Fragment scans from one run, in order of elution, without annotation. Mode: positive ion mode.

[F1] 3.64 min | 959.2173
183.148:23 189.123:9 211.144:12 286.175:100 287.183:14 385.245:8 858.897:7

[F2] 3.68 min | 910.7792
86.097:6 120.085:7 183.149:20 185.165:6 189.120:9 211.141:39 233.168:12 240.129:6 286.176:100 287.176:12 332.198:8 430.739:6 479.857:6 590.281:6 632.242:6 753.588:6 774.598:6 910.773:6

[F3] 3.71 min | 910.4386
86.099:14 120.079:13 129.104:6 183.150:22 186.073:8 211.146:21 233.161:26 261.160:9 286.175:100 287.182:9 385.237:8 443.024:7 452.943:7 562.542:7 600.333:8 680.343:7 804.562:8 889.782:8

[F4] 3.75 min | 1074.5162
183.149:31 211.146:30 212.177:6 274.084:7 286.176:100 287.194:13 337.097:7 385.248:10 401.238:7 762.375:7 768.664:11 839.375:7 845.732:11 875.069:7 922.837:8 924.392:7 940.086:13 940.767:8

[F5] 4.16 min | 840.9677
136.075:43 169.135:50 183.151:47 199.180:55 205.118:100 211.143:45 227.174:83 280.162:70 298.178:38 341.217:61 448.233:53 485.234:38 519.266:41 572.324:43 598.318:59 711.402:36 729.406:45 814.466:44

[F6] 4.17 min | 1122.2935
199.182:52 227.176:45 252.108:38 298.179:41 341.219:33 372.150:39 426.233:45 448.233:42 485.233:39 598.321:73 711.402:44 784.944:47 785.444:61 785.947:36 862.477:100 896.488:54 933.519:33 1120.619:37

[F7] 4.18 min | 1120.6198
199.181:79 227.175:65 243.111:61 252.109:56 298.177:74 426.236:96 485.236:56 572.333:55 598.317:70 711.409:50 729.402:59 784.940:96 785.937:78 814.471:58 862.481:100 863.484:81 895.987:49 1120.628:51

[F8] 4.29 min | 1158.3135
183.149:25 199.179:60 227.175:100 243.108:28 340.256:24 426.239:34 572.329:23 711.400:27 784.944:30 785.445:38 824.496:32 862.476:66 863.489:24 871.504:29 953.039:30 1143.650:90 1144.655:51 1158.310:52

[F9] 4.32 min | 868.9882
136.077:38 183.150:42 197.131:35 199.181:63 205.118:41 211.144:39 227.173:100 280.169:52 282.180:42 298.177:49 448.234:43 572.327:32 572.829:31 711.401:34 729.406:36 740.376:33 804.437:31 862.476:49

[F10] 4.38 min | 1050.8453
169.133:53 183.148:57 197.128:70 205.119:63 230.112:46 280.165:88 298.174:66 361.719:52 418.260:60 426.233:98 474.802:51 572.327:100 572.832:69 716.916:63 717.416:46 729.408:62 784.941:58 862.479:90

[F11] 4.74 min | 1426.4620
226.122:52 260.105:39 327.169:28 388.164:100 389.164:29 408.263:34 436.256:67 437.256:27 487.235:87 511.286:42 625.321:28 712.347:29 716.886:53 717.384:35 784.943:30 862.473:26 922.474:45 1143.639:31

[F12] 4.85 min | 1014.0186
183.150:46 199.181:20 211.143:29 226.119:100 243.144:29 323.171:36 354.182:46 415.253:21 436.247:30 453.242:26 511.288:21 572.321:22 598.299:20 624.370:34 697.417:20 729.400:23 890.017:21 952.532:20

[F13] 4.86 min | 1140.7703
183.146:29 211.144:38 226.117:100 226.146:17 327.167:29 354.177:27 412.247:17 436.258:25 440.252:21 453.240:19 511.298:19 552.309:16 572.836:28 596.377:15 624.365:21 697.386:19 784.961:31 1051.594:35

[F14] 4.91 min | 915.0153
115.084:18 138.054:15 183.147:36 197.131:14 199.106:16 205.121:17 211.144:34 226.117:100 227.116:22 323.175:19 327.161:15 354.179:18 436.250:15 437.212:14 453.251:16 470.256:16 624.376:19 898.564:13

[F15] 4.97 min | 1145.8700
110.071:17 129.103:15 204.086:22 211.143:33 226.119:100 323.169:34 327.169:15 366.138:19 408.264:19 436.259:35 453.246:15 470.243:14 533.303:15 598.294:15 624.369:26 625.369:17 862.470:15 1059.616:16

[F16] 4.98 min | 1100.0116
169.132:12 183.147:25 197.125:20 199.144:16 204.087:14 211.144:44 226.118:100 323.170:27 325.226:14 327.163:14 366.137:12 388.166:12 426.231:14 436.258:21 511.286:14 598.300:14 624.371:15 1059.617:16

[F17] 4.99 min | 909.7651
115.089:24 183.150:78 197.126:23 198.124:35 211.145:60 226.118:100 226.154:25 227.123:22 245.128:20 323.174:33 327.164:19 339.200:20 354.175:39 436.252:31 507.230:20 511.291:23 598.306:25 624.366:23

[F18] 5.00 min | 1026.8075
169.133:11 183.149:43 211.143:35 226.119:100 226.153:15 323.171:27 327.166:11 354.178:21 408.262:15 436.254:18 453.238:11 470.243:11 507.222:14 511.288:14 598.302:13 624.373:24 697.368:13 946.531:11

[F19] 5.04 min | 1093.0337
110.071:15 183.149:44 211.143:51 226.118:100 227.120:14 268.163:21 309.155:14 323.172:23 327.166:18 354.178:24 408.260:15 436.255:34 453.247:17 470.241:17 507.218:16 598.299:15 624.376:22 697.371:18

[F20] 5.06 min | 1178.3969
84.046:17 183.149:73 198.123:21 211.142:38 226.119:100 227.122:17 323.170:32 341.179:30 436.256:41 470.240:17 507.222:17 511.292:22 624.372:28 704.429:22 834.506:17 1059.629:37 1060.627:17 1143.644:20

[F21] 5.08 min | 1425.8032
183.148:26 211.146:30 226.119:100 257.123:16 323.171:25 327.164:17 408.259:22 436.254:81 437.258:20 511.288:32 598.301:28 624.368:43 640.378:15 697.369:22 952.331:18 1016.074:17 1059.619:15 1190.168:20

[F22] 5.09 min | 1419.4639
101.073:23 183.150:26 198.123:34 211.144:51 226.119:100 323.169:45 436.252:64 437.258:30 511.286:41 598.303:35 624.372:30 697.370:22 865.478:19 946.533:19 1059.620:26 1175.895:19 1176.156:25 1176.412:28

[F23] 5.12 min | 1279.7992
110.073:14 115.087:14 129.101:15 183.149:35 211.143:43 226.118:100 323.171:18 339.202:17 436.253:41 437.260:16 453.242:17 470.249:19 572.322:19 598.302:28 624.369:19 946.526:16 1060.624:20 1279.781:17

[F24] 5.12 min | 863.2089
101.072:22 110.071:18 169.133:20 183.150:56 198.123:18 211.143:33 217.133:27 226.118:100 226.155:21 309.155:19 323.169:34 339.201:18 354.179:28 507.222:19 511.290:20 598.301:19 624.366:22 697.369:19

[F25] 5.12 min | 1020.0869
110.072:22 169.136:29 183.150:64 197.127:18 198.126:25 211.144:49 217.131:23 226.119:100 226.157:27 228.133:18 257.122:20 295.186:18 323.172:39 354.175:24 436.254:20 453.242:23 511.284:24 624.376:22

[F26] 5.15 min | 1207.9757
183.152:33 197.127:17 198.124:16 211.141:29 226.119:100 323.168:18 327.166:14 339.202:14 436.259:31 453.242:22 511.284:19 565.305:13 598.305:14 625.380:14 697.366:17 784.939:15 1059.640:22 1143.655:16

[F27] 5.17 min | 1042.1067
136.075:30 183.149:44 198.126:40 211.143:48 219.149:17 226.118:100 227.114:18 282.179:19 323.170:27 327.161:19 340.160:19 354.173:17 396.228:16 436.259:50 453.251:17 552.316:17 566.329:24 598.298:21

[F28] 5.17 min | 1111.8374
169.096:22 183.154:44 197.129:23 198.126:41 211.142:40 226.117:100 226.155:18 233.130:19 257.122:18 323.174:48 354.178:20 408.256:19 410.241:27 436.251:39 453.244:25 578.302:18 697.367:21 776.472:20

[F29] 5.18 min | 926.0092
110.073:13 115.085:14 120.078:15 183.150:53 197.128:15 198.125:18 211.144:47 226.118:100 252.111:13 268.164:14 323.170:19 327.165:15 354.176:23 436.255:21 507.230:16 511.289:14 624.373:19 697.363:13

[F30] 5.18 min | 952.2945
115.088:15 169.131:13 183.149:43 197.128:21 198.122:23 211.144:40 226.118:100 226.156:20 228.133:14 323.173:22 327.168:15 340.163:16 453.247:16 511.285:14 565.312:14 624.373:14 776.461:14 889.533:13

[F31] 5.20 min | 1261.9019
155.119:13 183.149:25 203.120:18 211.145:41 212.144:17 226.120:100 231.114:19 323.168:23 327.167:16 339.203:24 408.263:16 410.236:16 436.251:31 478.272:15 507.217:17 511.287:26 624.370:29 1059.618:14

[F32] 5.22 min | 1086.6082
183.149:57 198.124:28 211.143:48 226.119:100 226.153:24 245.128:19 268.128:36 286.139:29 323.170:37 354.176:31 371.227:18 381.214:34 399.226:22 436.257:45 448.231:21 511.284:30 598.303:22 624.371:26

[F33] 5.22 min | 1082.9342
169.132:16 183.148:38 197.128:17 198.124:18 211.143:31 226.118:100 233.127:12 245.128:13 280.167:13 323.171:24 340.161:12 354.175:19 436.253:17 470.240:15 572.333:14 598.301:16 624.370:21 697.372:12

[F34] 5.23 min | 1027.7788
169.100:14 183.148:44 198.123:15 211.144:31 217.130:14 226.118:100 228.132:14 261.123:16 323.171:23 339.202:15 340.185:14 354.182:15 436.256:20 453.249:13 473.241:16 520.276:16 578.301:14 624.366:14

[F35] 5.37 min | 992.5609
110.070:18 169.131:16 183.149:36 198.129:19 211.143:37 212.142:26 226.119:100 226.156:14 227.119:16 261.126:16 339.198:21 354.177:14 408.269:14 436.256:19 453.248:34 473.236:17 511.287:15 812.441:13

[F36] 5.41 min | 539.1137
189.006:8 219.013:6 267.053:7 272.961:6 291.014:6 314.066:6 334.065:7 337.107:9 352.104:6 406.106:11 406.474:6 409.868:8 421.179:8 480.110:10 496.929:7 509.104:7 537.085:22 539.110:100

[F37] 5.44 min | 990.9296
120.080:12 183.150:29 211.147:30 212.145:14 217.144:13 226.119:100 230.114:15 239.117:13 268.123:12 268.167:15 298.180:12 323.172:23 339.200:12 436.213:12 436.256:17 444.237:14 507.224:13 624.383:22

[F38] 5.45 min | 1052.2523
115.086:29 183.149:30 197.127:16 198.123:21 211.142:27 217.137:21 226.119:100 245.128:16 257.121:17 323.172:23 339.206:18 367.241:19 410.241:21 436.247:20 453.243:23 470.246:19 598.302:19 604.340:19

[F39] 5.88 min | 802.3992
84.047:7 123.076:5 152.119:6 153.127:5 184.069:6 198.122:5 220.033:10 250.042:11 286.065:6 337.272:100 337.318:7 338.280:15 399.218:5 430.104:7 478.280:5 488.774:6 538.433:8 556.306:7

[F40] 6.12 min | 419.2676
160.952:4 211.102:22 215.023:7 229.113:10 247.122:55 248.123:4 265.133:100 266.006:4 266.136:14 283.143:19 325.129:4 358.180:4

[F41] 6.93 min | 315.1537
105.035:14 149.059:21 205.073:6 239.132:17 257.145:19 258.144:8 269.092:8 271.092:9 272.097:8 273.112:6 275.153:100 275.241:6 276.154:9 291.124:8 293.164:61 295.165:6 309.134:9 311.175:10

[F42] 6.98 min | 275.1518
133.100:2 135.001:2 136.051:2 149.011:2 163.024:4 165.120:3 175.085:2 179.227:2 193.068:3 218.075:2 223.148:3 230.248:2 233.106:3 239.134:24 257.142:33 258.151:4 259.181:3 275.152:100

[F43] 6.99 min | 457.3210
239.130:18 257.142:21 275.152:100 276.156:7 277.183:6 293.164:34 311.172:4

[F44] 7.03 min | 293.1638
110.033:5 239.132:26 240.137:5 257.144:18 275.152:100 276.159:11 293.163:47

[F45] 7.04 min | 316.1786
105.034:18 116.973:5 118.982:6 120.983:5 147.118:6 148.001:5 149.060:27 149.987:6 174.992:8 219.182:10 239.133:8 251.066:7 257.138:21 275.153:100 276.155:14 278.167:5 293.164:25 294.165:14

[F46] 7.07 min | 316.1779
98.986:7 105.036:27 123.077:8 147.124:10 149.061:32 159.074:7 177.042:7 239.134:13 253.887:7 257.141:26 258.150:10 271.099:17 273.019:9 275.154:100 276.153:12 291.131:15 293.160:39 294.160:10

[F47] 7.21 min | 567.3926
265.147:12 267.164:15 268.169:6 283.157:18 284.164:6 285.176:31 301.170:56 303.184:100 304.185:20 321.141:5 321.196:16 322.197:7 339.217:5 341.197:7 359.202:5 359.234:5 567.395:15

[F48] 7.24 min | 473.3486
112.028:35 131.002:15 149.011:29 167.022:32 211.206:12 217.128:27 223.049:56 267.165:15 285.173:34 285.242:11 303.185:100 304.186:11 321.194:27 322.224:51 322.728:19 359.210:31 377.221:35 378.224:15

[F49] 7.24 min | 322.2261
86.953:6 112.032:12 131.001:41 134.992:8 149.011:36 167.024:64 223.051:18 229.218:7 243.129:6 265.063:6 267.165:23 273.135:10 285.175:42 286.180:8 299.127:7 303.185:100 304.195:10 305.186:6

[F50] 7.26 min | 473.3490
112.027:14 131.004:16 167.022:21 217.126:68 223.048:59 226.126:16 267.160:28 285.172:24 285.238:12 303.183:100 304.189:17 321.199:27 322.231:26 322.730:12 357.223:12 359.209:47 377.223:40 473.345:14

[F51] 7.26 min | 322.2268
131.002:28 139.150:9 149.010:18 167.023:11 168.031:8 175.073:6 185.056:7 197.038:7 212.106:9 223.043:13 252.190:7 267.163:29 283.159:9 285.172:20 285.245:10 299.133:9 301.167:17 303.182:100

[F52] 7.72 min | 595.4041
317.179:78 318.181:17 335.189:100 336.193:22

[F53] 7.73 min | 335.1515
140.990:9 142.999:11 149.015:14 157.017:18 165.005:20 167.033:13 174.994:14 181.019:14 187.008:9 189.006:14 190.995:14 201.085:9 217.073:10 239.056:10 257.111:11 284.119:11 317.179:100 318.182:26

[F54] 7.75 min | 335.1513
112.990:9 130.999:20 140.984:14 148.990:10 149.010:11 153.993:11 157.015:20 169.027:10 174.992:20 187.004:10 189.005:11 191.034:10 192.982:11 197.019:12 239.039:12 317.178:100 318.182:18 333.158:16

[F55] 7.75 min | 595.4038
317.179:72 318.182:15 319.172:6 335.189:100 336.194:21

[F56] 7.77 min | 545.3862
184.070:8 317.179:70 318.184:11 335.188:100 336.198:19 353.198:5

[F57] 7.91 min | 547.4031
293.178:19 294.180:6 311.189:85 312.191:15 313.222:4 329.200:100 330.200:13 506.363:4

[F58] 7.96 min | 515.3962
112.028:28 121.034:9 131.003:22 149.010:18 167.022:47 223.050:100 231.143:36 232.141:12 240.149:16 295.195:25 313.203:29 331.216:69 350.256:44 350.757:12 351.262:15 369.234:9 387.243:45 405.249:30

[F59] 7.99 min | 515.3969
112.027:12 131.004:12 149.014:27 167.023:24 191.016:13 223.049:84 231.143:69 240.146:15 313.206:28 313.271:22 314.204:12 331.215:100 332.221:21 350.256:48 350.760:26 387.243:56 405.253:34 406.254:13

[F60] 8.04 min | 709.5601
184.074:6 353.266:100 354.270:20 379.280:85 380.289:17

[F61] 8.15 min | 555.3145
95.086:4 153.021:4 181.045:14 182.053:7 199.061:10 250.048:4 276.056:4 313.275:38 314.275:5 337.198:6 339.287:5 405.305:4 407.728:4 474.210:4 481.280:18 506.363:5 509.286:5 555.313:100

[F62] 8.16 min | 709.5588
184.073:9 337.167:7 339.160:5 353.267:38 354.266:13 379.281:100 380.285:19

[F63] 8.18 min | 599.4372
319.194:23 320.198:6 337.205:100 338.208:13 355.220:14

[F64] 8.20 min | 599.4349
319.197:30 320.197:6 337.205:100 338.207:17 355.215:16 356.218:4

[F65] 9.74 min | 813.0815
175.133:7 184.075:100 185.077:6 206.140:4 208.002:4 233.177:4 447.296:5 737.492:4

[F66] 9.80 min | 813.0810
117.091:20 184.073:100 185.075:7 209.003:5 233.177:12 389.253:10 445.288:6 447.292:12 448.296:10 505.336:12 506.346:9 563.376:10 564.382:5 619.404:5 621.417:10 679.463:16 737.504:7 795.536:10

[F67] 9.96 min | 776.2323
167.056:14 223.062:36 224.065:11 225.044:18 281.051:12 285.013:21 299.062:57 300.064:14 303.021:11 355.072:100 356.069:32 357.067:13 359.029:52 371.100:30 373.080:16 429.090:23 430.091:11 445.119:11

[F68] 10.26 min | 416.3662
122.075:6 123.082:8 135.082:6 150.068:25 151.076:100 152.082:11 161.130:5 165.093:5 177.091:8 182.014:5 191.105:19 416.367:23

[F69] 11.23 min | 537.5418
281.294:12 282.279:100 283.281:20 284.286:6 299.304:13 300.316:6

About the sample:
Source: Homo sapiens
Instrument: maXis
Material: breast milk
Clinical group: healthy
Extract: methanol-water (4:1)
Method: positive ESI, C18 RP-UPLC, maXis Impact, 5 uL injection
